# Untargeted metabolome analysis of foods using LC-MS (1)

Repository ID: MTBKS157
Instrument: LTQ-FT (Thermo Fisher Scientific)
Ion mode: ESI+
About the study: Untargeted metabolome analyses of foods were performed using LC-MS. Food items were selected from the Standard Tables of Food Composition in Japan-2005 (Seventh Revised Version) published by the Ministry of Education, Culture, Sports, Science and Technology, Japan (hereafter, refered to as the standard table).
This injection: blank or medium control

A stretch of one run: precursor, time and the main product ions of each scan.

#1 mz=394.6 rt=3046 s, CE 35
60-100%: 141.0

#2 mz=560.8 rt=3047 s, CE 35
60-100%: 541.1; 506.0; 371.5

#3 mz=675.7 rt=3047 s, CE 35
60-100%: 658.2; 649.2; 643.8
25-60%: 644.9; 639.4; 599.0; 305.1

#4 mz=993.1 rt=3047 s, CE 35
60-100%: 974.8

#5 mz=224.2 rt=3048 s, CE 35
60-100%: 182.9
25-60%: 207.2
5-25%: 206.1; 200.7; 163.1
0-5%: 180.1; 177.9; 63.5

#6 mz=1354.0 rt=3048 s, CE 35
60-100%: 642.4; 373.5
25-60%: 1318.1; 979.8; 471.3
5-25%: 973.1

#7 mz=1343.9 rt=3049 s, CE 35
60-100%: 656.5

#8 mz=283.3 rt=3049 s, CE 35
60-100%: 265.3
5-25%: 247.2; 242.0; 176.9; 135.2; 132.8; 101.1
0-5%: 241.1; 237.0; 226.9; 213.3; 209.0; 199.0; 191.3; 182.5; 165.2; 153.0; 138.9; 136.7; 121.0; 109.3; 89.0

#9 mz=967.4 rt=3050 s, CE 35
60-100%: 925.5

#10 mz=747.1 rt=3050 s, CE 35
60-100%: 729.6

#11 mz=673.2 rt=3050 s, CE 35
60-100%: 281.8
25-60%: 655.5; 619.2; 589.2
5-25%: 673.1; 654.5; 629.1; 627.5; 616.7; 411.6

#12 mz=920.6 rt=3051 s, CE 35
60-100%: 858.3
25-60%: 866.2; 738.1
